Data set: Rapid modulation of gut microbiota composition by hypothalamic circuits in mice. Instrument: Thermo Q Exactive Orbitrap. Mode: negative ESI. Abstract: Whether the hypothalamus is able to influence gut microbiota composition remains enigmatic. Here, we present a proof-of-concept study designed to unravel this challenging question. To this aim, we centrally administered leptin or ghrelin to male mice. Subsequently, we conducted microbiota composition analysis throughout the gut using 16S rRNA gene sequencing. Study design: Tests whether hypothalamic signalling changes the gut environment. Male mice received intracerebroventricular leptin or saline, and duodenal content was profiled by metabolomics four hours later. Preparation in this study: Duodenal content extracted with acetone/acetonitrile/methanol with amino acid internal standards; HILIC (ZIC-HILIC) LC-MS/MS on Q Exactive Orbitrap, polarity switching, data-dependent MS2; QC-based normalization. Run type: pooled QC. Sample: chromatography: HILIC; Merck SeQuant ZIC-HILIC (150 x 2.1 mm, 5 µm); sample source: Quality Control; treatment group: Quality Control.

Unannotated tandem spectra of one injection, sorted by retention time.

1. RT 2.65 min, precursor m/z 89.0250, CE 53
71.014: 0.033
87.009: 0.016
89.025: 1.000

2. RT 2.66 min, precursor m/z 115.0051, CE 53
58.434: 0.217
62.523: 0.189
65.088: 0.198
69.318: 0.198
71.014: 1.000
101.784: 0.234
115.005: 0.251

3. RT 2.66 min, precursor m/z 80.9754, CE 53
59.905: 0.883
76.046: 1.000
77.155: 0.917

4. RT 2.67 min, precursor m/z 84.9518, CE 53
53.025: 0.015
68.956: 0.148
84.952: 1.000

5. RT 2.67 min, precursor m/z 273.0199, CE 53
68.996: 0.292
79.958: 0.113
89.025: 0.074
96.961: 0.138
133.031: 0.625
134.039: 1.000
137.026: 0.111
149.062: 0.246
178.028: 0.555
193.051: 0.602

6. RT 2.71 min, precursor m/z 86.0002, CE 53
66.566: 0.068
68.937: 0.066
72.216: 0.065
72.399: 0.062
75.062: 0.063
77.549: 0.064
86.000: 1.000

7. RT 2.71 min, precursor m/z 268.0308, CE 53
61.988: 1.000
83.286: 0.096
91.994: 0.281
101.206: 0.104
108.639: 0.107
200.976: 0.126

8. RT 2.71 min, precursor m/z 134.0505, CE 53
88.006: 0.142
91.992: 0.252
94.079: 0.147
103.989: 0.167
134.050: 1.000

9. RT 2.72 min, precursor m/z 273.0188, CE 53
68.996: 0.592
79.958: 0.098
89.025: 0.139
96.961: 0.138
106.044: 0.079
133.031: 0.715
134.039: 1.000
149.062: 0.164
178.028: 0.564
193.051: 0.530

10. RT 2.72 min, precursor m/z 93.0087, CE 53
64.007: 0.255
65.015: 0.709
93.010: 1.000

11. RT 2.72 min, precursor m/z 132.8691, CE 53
68.996: 1.000
112.987: 0.205
115.005: 0.125
132.869: 0.576

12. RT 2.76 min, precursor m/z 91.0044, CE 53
54.889: 0.944
66.433: 0.841
77.583: 1.000
86.717: 0.826

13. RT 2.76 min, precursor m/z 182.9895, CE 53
68.996: 1.000
112.987: 0.229

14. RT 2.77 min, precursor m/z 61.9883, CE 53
61.988: 1.000

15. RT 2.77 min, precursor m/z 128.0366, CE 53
61.140: 0.125
83.702: 0.129
84.944: 1.000
89.193: 0.163
91.991: 0.651

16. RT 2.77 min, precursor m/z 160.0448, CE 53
51.795: 0.633
62.556: 0.754
69.223: 0.754
70.394: 0.732
70.398: 0.722
88.060: 0.785
91.993: 0.749
105.090: 1.000

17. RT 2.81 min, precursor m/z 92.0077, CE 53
54.497: 0.920
72.671: 0.918
73.750: 0.980
83.803: 1.000

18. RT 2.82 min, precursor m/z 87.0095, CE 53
67.397: 0.854
87.009: 1.000

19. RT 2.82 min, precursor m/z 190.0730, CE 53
55.487: 0.564
91.990: 1.000
125.421: 0.625
131.514: 0.640
146.047: 0.923
161.536: 0.792
163.528: 0.567
182.333: 0.594

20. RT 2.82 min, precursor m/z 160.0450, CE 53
54.125: 0.787
61.320: 0.657
71.051: 0.652
78.031: 0.704
91.989: 1.000
97.373: 0.760
150.658: 0.820

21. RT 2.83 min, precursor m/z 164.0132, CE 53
58.953: 0.254
62.012: 0.274
90.946: 0.275
91.992: 0.542
128.037: 1.000

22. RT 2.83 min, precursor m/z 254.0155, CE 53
61.988: 1.000
87.923: 0.085
104.061: 0.076
170.834: 0.075

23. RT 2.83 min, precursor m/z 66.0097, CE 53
62.343: 0.018
66.010: 1.000

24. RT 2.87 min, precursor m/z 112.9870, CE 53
68.996: 1.000
81.954: 0.027
112.987: 0.026

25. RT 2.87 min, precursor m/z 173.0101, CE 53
55.274: 0.696
67.202: 0.931
75.140: 0.745
76.158: 0.750
79.566: 0.792
95.499: 1.000
133.840: 0.883

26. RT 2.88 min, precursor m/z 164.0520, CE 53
63.807: 0.349
64.525: 0.381
72.288: 0.476
91.992: 0.559
128.037: 1.000
135.030: 0.436
146.717: 0.463

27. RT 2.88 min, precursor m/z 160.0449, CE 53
50.954: 0.875
58.855: 0.914
72.126: 0.871
76.724: 0.820
98.130: 1.000

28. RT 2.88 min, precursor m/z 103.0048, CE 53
59.014: 1.000
67.493: 0.118
79.195: 0.155
82.472: 0.118
91.992: 0.292

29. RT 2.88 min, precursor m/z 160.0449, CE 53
70.661: 1.000
77.914: 0.819
85.810: 0.939
123.769: 0.910

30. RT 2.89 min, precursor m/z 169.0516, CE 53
55.007: 0.607
56.056: 0.811
91.990: 1.000
114.971: 0.702
134.973: 0.910
141.828: 0.714
166.198: 0.864

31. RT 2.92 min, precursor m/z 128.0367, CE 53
55.937: 0.036
65.024: 0.034
68.022: 0.032
91.990: 0.058
100.908: 0.041
128.037: 1.000

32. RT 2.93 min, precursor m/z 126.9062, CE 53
82.947: 0.051
91.991: 0.006
126.906: 1.000

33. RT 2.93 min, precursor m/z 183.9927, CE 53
68.996: 1.000
69.999: 0.539
85.070: 0.067
91.990: 0.061
112.987: 0.126
113.990: 0.287
114.981: 0.067
166.970: 0.057
180.015: 0.063
181.201: 0.059

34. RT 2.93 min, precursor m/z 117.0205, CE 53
56.789: 0.166
59.014: 1.000
61.657: 0.178
63.145: 0.163
65.920: 0.175
73.674: 0.165
75.238: 0.180
77.783: 0.182
81.755: 0.164
86.411: 0.185

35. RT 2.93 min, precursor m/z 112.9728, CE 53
68.996: 1.000
81.954: 0.133
81.962: 0.023
91.992: 0.022
112.973: 0.119

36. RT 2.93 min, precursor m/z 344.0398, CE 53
68.996: 1.000
69.968: 0.235
74.983: 0.247
91.992: 0.457
329.751: 0.289

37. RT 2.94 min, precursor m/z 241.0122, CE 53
61.057: 0.789
91.993: 1.000
156.929: 0.758
209.124: 0.833

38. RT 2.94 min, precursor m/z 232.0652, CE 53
58.016: 0.117
79.958: 1.000
80.966: 0.312
81.083: 0.147
83.082: 0.137
91.990: 0.245
91.995: 0.139
232.065: 0.269

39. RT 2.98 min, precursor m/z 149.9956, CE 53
60.290: 0.207
85.852: 0.192
106.006: 0.439
106.285: 0.223
106.384: 0.196
118.664: 0.216
128.520: 0.200
143.382: 0.228
145.549: 0.252
149.996: 1.000

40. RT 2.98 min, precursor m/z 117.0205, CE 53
51.040: 0.051
73.030: 1.000
91.989: 0.075
99.010: 0.088
117.021: 0.246

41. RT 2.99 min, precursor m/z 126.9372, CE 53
82.947: 1.000

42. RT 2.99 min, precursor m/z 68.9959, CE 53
54.978: 0.836
55.908: 0.765
59.311: 1.000
66.140: 0.810

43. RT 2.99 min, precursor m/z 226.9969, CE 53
66.992: 0.196
84.106: 0.177
91.992: 0.408
99.927: 0.266
126.906: 1.000
211.913: 0.250

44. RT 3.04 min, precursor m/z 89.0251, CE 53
51.862: 0.014
71.014: 0.041
75.527: 0.016
87.010: 0.026
89.025: 1.000

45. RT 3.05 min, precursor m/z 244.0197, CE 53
91.988: 0.338
91.993: 0.349
118.032: 0.497
132.047: 0.224
147.034: 0.241
162.057: 1.000
195.074: 0.188
207.022: 0.181

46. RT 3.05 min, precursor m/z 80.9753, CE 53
68.474: 1.000

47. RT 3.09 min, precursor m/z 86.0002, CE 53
61.454: 0.058
65.270: 0.059
68.738: 0.060
68.790: 0.055
70.929: 0.054
71.243: 0.072
75.455: 0.062
86.000: 1.000

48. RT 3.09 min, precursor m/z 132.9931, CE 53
68.996: 1.000
91.991: 0.429
112.987: 0.153

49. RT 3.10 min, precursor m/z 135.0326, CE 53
65.015: 0.745
70.910: 0.250
86.095: 0.299
89.025: 0.758
91.990: 0.452
92.026: 1.000
135.033: 0.658

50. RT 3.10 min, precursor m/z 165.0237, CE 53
54.099: 0.243
63.710: 0.293
68.996: 1.000
90.570: 0.275
91.155: 0.300
91.990: 0.573
108.890: 0.284

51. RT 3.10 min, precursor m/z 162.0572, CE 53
55.855: 0.288
61.708: 0.335
76.244: 0.310
80.290: 0.277
91.991: 1.000
109.063: 0.345
140.859: 0.310

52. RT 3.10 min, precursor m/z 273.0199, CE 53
58.946: 0.319
68.996: 1.000
74.985: 0.394
76.981: 0.386
91.992: 0.665
149.052: 0.397
230.766: 0.425

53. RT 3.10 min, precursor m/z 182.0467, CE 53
60.066: 0.718
79.936: 0.829
91.993: 0.938
108.048: 1.000
130.134: 0.906

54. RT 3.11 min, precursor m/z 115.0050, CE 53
65.771: 0.853
77.428: 1.000
91.306: 0.873
93.651: 0.930

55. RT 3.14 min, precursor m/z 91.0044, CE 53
63.968: 0.906
88.565: 1.000

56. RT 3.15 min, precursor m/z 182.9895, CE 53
68.996: 1.000
112.987: 0.239

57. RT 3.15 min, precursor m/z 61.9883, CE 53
61.988: 1.000

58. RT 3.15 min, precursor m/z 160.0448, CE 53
53.228: 0.852
53.460: 0.766
56.517: 0.825
67.850: 0.906
73.635: 0.938
77.871: 0.872
96.579: 0.985
122.498: 1.000

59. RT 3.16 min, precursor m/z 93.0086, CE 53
64.007: 0.373
65.015: 1.000
65.999: 0.348
93.010: 0.888

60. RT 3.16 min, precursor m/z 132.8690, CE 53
68.996: 1.000
112.987: 0.228
129.018: 0.100
132.869: 0.559

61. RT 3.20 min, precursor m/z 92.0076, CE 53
50.072: 1.000
81.877: 0.941

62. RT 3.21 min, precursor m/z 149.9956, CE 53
72.380: 0.738
77.584: 0.950
88.023: 1.000
106.306: 0.864
110.666: 0.926

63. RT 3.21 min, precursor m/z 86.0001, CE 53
58.573: 0.844
63.095: 0.878
64.584: 0.971
66.875: 1.000

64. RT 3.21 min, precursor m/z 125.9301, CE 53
59.446: 0.462
72.584: 0.474
80.274: 0.520
91.989: 1.000
91.994: 0.700
110.468: 0.572
125.930: 0.792

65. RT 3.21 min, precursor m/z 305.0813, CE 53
51.001: 0.391
67.088: 0.479
78.945: 0.434
91.993: 1.000
137.934: 0.527
235.096: 0.543

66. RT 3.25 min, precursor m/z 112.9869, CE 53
68.996: 1.000
112.987: 0.032

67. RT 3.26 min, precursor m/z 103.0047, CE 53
59.014: 1.000
61.988: 0.105
91.989: 0.028
103.005: 0.095

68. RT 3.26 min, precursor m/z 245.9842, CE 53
61.988: 1.000
86.684: 0.022
91.991: 0.043

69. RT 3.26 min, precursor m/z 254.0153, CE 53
51.721: 0.036
52.771: 0.038
61.988: 1.000
62.826: 0.044
89.604: 0.041
104.451: 0.046
120.605: 0.048
131.266: 0.045
210.888: 0.045
224.461: 0.045

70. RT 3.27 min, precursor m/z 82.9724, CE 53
55.826: 0.935
56.721: 0.986
73.850: 0.997
80.534: 1.000

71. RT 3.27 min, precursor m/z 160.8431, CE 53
63.519: 0.650
73.513: 0.711
90.945: 0.752
91.990: 1.000

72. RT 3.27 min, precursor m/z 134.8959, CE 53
65.015: 0.228
76.975: 0.144
81.069: 0.139
91.991: 0.145
92.027: 0.503
96.001: 0.170
99.927: 0.695
134.896: 1.000

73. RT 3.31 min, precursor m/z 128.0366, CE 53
73.548: 0.073
91.991: 0.120
128.037: 1.000

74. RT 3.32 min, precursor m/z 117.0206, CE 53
72.993: 1.000
73.026: 0.298
75.009: 0.585
75.034: 0.338
91.988: 0.643
91.994: 0.707
103.942: 0.288

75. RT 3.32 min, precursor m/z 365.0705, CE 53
79.958: 0.539
91.990: 0.137
106.044: 0.110
121.031: 0.526
149.063: 0.131
192.044: 0.131
241.124: 1.000
267.104: 0.337
285.112: 0.197
365.072: 0.562

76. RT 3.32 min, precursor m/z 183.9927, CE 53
68.996: 1.000
69.999: 0.633
91.992: 0.145
101.864: 0.080
112.988: 0.095
113.990: 0.241
179.887: 0.085
180.930: 0.091

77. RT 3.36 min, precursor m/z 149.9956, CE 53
67.961: 0.279
91.992: 0.333
106.006: 0.505
149.996: 1.000

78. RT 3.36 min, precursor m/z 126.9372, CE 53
59.014: 0.027
82.947: 1.000
91.992: 0.039
93.900: 0.030

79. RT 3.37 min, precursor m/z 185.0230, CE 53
68.996: 1.000
90.109: 0.319
91.990: 0.555
153.101: 0.314
159.125: 0.312

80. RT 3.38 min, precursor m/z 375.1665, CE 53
75.009: 0.642
85.031: 0.332
91.988: 0.548
91.994: 0.619
160.144: 0.252
375.168: 1.000

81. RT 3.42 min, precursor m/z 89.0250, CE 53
68.011: 0.014
71.014: 0.025
83.916: 0.014
84.949: 0.016
86.008: 0.017
87.010: 0.019
89.025: 1.000

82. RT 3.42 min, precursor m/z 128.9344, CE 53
56.597: 0.103
61.389: 0.119
74.166: 0.103
84.944: 1.000

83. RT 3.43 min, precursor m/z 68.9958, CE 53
53.051: 0.970
57.398: 0.960
58.468: 1.000

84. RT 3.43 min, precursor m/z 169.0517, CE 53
64.228: 0.410
72.680: 0.505
83.014: 0.489
91.990: 1.000
130.740: 0.470
158.672: 0.480

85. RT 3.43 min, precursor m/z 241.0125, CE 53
57.739: 0.504
62.706: 0.476
66.727: 0.469
70.198: 0.498
78.497: 0.516
83.846: 0.467
91.992: 1.000
113.773: 0.542
139.260: 0.516
159.133: 0.507

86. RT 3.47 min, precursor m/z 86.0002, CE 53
59.076: 0.046
86.000: 1.000

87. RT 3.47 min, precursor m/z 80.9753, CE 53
66.883: 1.000

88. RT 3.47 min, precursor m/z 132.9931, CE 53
68.996: 1.000
91.992: 0.182
104.122: 0.088
112.988: 0.222
115.005: 0.085
120.023: 0.080

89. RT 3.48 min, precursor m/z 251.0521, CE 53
58.029: 0.122
59.014: 0.268
61.988: 1.000
88.111: 0.137
91.989: 0.282
91.994: 0.157
102.057: 0.343
128.037: 0.348

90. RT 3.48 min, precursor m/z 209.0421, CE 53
59.552: 0.045
61.988: 1.000
66.463: 0.047
73.241: 0.047
73.298: 0.060
74.146: 0.046
84.534: 0.052
91.991: 0.073
145.535: 0.055
203.577: 0.060

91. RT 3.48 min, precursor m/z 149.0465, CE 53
59.014: 1.000
71.014: 0.440
76.083: 0.503
91.993: 0.750
123.036: 0.561

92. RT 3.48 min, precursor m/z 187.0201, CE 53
52.982: 0.214
53.912: 0.201
59.959: 0.205
66.992: 0.219
78.963: 0.211
91.990: 1.000
91.996: 0.249
100.137: 0.235
110.845: 0.232
133.144: 0.225

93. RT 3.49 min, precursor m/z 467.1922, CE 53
59.978: 0.206
66.958: 0.283
71.014: 0.244
79.025: 0.305
91.990: 1.000
116.128: 0.268
135.046: 0.271
189.088: 0.266
401.463: 0.283
467.193: 0.755

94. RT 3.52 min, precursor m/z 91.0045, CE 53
50.333: 0.652
55.439: 0.688
66.587: 0.776
72.290: 0.720
76.132: 0.806
87.983: 1.000
88.892: 0.828

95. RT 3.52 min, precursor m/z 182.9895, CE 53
68.996: 1.000
112.987: 0.228

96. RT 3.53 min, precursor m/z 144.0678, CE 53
50.331: 0.828
53.549: 0.757
72.236: 0.925
103.030: 1.000

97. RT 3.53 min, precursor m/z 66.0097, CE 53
53.898: 0.016
66.010: 1.000

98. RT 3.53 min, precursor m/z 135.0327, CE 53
65.015: 0.310
89.025: 0.245
91.989: 0.729
92.027: 1.000
99.927: 0.409
135.033: 0.556

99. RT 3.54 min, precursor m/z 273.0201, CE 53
68.996: 1.000
80.908: 0.309
91.988: 0.406
91.993: 0.702

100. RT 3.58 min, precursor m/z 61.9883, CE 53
61.988: 1.000
